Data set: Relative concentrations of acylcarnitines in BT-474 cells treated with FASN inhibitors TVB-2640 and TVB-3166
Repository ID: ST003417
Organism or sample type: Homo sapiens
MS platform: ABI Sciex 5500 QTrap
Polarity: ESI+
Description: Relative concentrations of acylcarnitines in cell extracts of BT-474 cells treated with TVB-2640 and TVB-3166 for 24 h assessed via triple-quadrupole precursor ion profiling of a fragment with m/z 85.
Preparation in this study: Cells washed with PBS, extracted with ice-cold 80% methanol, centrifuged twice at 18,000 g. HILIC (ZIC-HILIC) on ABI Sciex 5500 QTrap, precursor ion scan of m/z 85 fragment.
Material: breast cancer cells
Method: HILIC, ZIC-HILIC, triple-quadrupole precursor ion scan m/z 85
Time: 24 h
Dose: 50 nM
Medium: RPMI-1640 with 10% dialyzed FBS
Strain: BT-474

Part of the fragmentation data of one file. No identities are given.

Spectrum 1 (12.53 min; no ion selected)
mz	rel. int. %
185.90	67
186.30	67
190.80	67
191.30	33
193.90	33
208.40	67
209.40	33
211.10	100
212.70	33
214.10	33
218.00	33
218.60	33
226.20	67
228.40	33
243.30	33
249.50	33
252.10	67
252.30	33
252.60	33
260.20	67
263.90	33
268.10	67
288.30	67
291.10	100
296.00	33
309.10	33
316.40	67
337.10	33
342.80	33
343.10	33
343.70	67
360.00	33
413.20	67
415.90	33
416.40	67
417.50	100

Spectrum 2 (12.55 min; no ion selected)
mz	rel. int. %
187.87	50
194.70	25
196.30	75
200.10	25
202.30	50
203.50	25
207.90	25
208.20	75
210.10	25
210.98	50
211.30	50
212.20	25
212.40	25
215.40	25
227.90	50
233.50	25
240.30	25
263.00	50
289.10	25
293.10	50
301.20	50
305.00	100
308.40	50
341.30	25
347.20	25
355.90	50
370.30	25
378.50	25
398.40	25

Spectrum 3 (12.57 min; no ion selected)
mz	rel. int. %
187.40	40
190.20	20
201.20	40
202.00	20
202.60	100
203.50	20
208.00	20
208.40	20
211.30	20
213.10	60
213.30	20
214.00	20
227.40	60
228.50	20
241.60	20
251.90	20
253.50	20
255.50	40
263.30	20
276.40	40
280.60	20
287.40	40
291.30	60
292.00	20
292.20	20
300.00	20
316.40	20
320.80	40
323.80	40
335.50	40
339.20	20
360.40	40
360.80	20
365.30	40
399.30	40
419.40	20

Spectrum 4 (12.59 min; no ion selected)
mz	rel. int. %
186.13	67
189.30	67
194.80	33
198.50	33
201.20	33
202.00	33
202.20	33
208.40	67
210.80	67
211.30	100
212.50	33
213.37	67
215.10	33
216.60	67
218.10	33
225.10	33
225.60	67
241.00	67
245.80	33
252.10	33
263.40	67
269.00	33
271.10	33
272.30	33
273.00	33
276.10	67
277.60	33
293.80	67
335.10	33
337.50	33
343.90	67
356.40	67
359.60	33
367.30	67
412.70	33

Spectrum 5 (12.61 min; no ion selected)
mz	rel. int. %
185.10	33
186.80	17
188.23	33
189.50	17
189.90	17
194.90	17
198.50	17
200.50	17
201.50	50
204.20	17
208.00	83
208.20	100
208.40	33
209.40	17
210.87	83
211.40	33
225.10	17
227.00	17
230.20	17
233.30	33
234.30	33
248.00	17
249.30	33
255.40	33
256.90	67
262.30	17
272.40	17
272.80	17
280.20	33
299.30	17
322.10	17
324.70	33
331.00	17
335.00	33
340.50	50
405.20	17

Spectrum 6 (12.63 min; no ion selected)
mz	rel. int. %
185.50	67
186.10	67
189.40	100
190.80	33
191.10	33
200.00	67
202.00	33
203.00	100
203.20	67
204.80	33
208.25	67
209.20	33
209.40	67
210.90	33
211.30	33
217.30	67
220.60	100
223.50	33
225.20	67
227.10	100
227.85	100
228.10	33
232.00	33
233.70	33
252.20	33
256.00	100
258.20	100
263.90	33
286.90	100
289.70	67
331.20	67
341.30	67
343.10	67
343.80	100
360.30	100
387.70	67

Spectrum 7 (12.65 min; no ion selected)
mz	rel. int. %
186.20	33
187.57	67
188.10	33
189.00	33
190.20	67
191.20	67
194.90	67
195.40	67
196.30	33
197.10	33
203.90	33
207.30	100
207.95	33
209.10	33
211.50	33
212.10	33
214.20	67
216.40	33
217.20	100
224.90	67
225.20	67
227.20	33
228.90	100
239.20	33
242.10	67
250.40	33
252.10	33
252.30	33
255.40	67
261.90	100
264.50	33
268.90	33
286.50	100
316.40	67
343.30	67
419.80	67

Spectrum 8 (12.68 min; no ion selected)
mz	rel. int. %
193.20	25
202.50	50
203.00	75
204.00	50
207.80	25
208.20	75
208.40	75
208.60	25
211.00	25
211.20	25
214.10	25
217.80	50
220.40	25
228.50	50
241.90	25
242.50	50
248.30	50
252.13	50
261.90	50
272.00	50
281.10	25
282.80	25
284.50	25
297.90	25
306.40	50
313.20	50
314.30	50
332.10	50
342.99	75
345.20	50
350.20	50
360.10	100

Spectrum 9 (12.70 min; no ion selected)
mz	rel. int. %
186.90	29
187.20	14
192.90	29
195.50	14
204.90	14
207.95	29
208.30	14
209.50	14
211.00	43
212.30	43
213.40	14
216.30	29
216.50	57
216.70	14
217.00	14
227.40	29
228.00	29
228.30	14
229.50	29
230.00	29
236.00	14
248.10	14
254.50	14
255.10	29
258.30	100
270.70	29
280.00	29
280.90	14
283.60	14
286.30	29
290.40	14
299.50	29
301.00	14
360.00	29
373.20	29
420.00	29

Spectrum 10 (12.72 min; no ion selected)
mz	rel. int. %
186.20	25
188.40	75
189.15	25
191.30	75
198.40	50
202.30	50
208.08	50
208.40	25
208.60	25
210.90	25
211.20	25
211.40	50
212.50	75
213.10	50
214.05	25
216.40	50
222.20	50
228.10	25
228.50	100
229.15	50
231.20	25
235.10	75
241.30	25
242.90	25
245.10	25
251.70	25
253.40	25
254.80	25
260.00	50
273.00	75
274.40	50
292.60	50
296.00	50
409.60	75
414.50	50
416.80	50

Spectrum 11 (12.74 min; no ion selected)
mz	rel. int. %
185.20	33
185.50	33
197.10	67
202.00	33
208.10	67
208.30	100
210.70	33
211.26	100
217.00	33
225.40	67
226.10	67
226.80	100
228.40	67
229.50	67
231.10	33
245.10	67
247.00	33
250.20	33
251.80	67
252.20	33
258.30	67
265.20	67
281.60	33
285.40	67
287.10	67
289.50	33
295.40	33
300.50	33
320.70	33
328.40	33
386.90	33
404.10	67
427.70	67

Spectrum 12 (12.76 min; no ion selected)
mz	rel. int. %
187.80	25
188.00	25
188.20	50
191.30	25
197.20	25
201.30	50
207.90	50
208.18	100
210.80	25
211.00	25
211.20	50
213.50	25
216.50	50
217.10	25
227.30	25
232.25	50
243.50	25
244.50	75
252.20	25
253.60	25
255.50	50
256.20	25
256.50	25
257.10	25
268.10	75
270.30	25
281.50	50
289.40	50
316.00	75
331.47	50
342.40	75
342.90	50
375.40	75
416.70	50
419.20	75
427.00	50
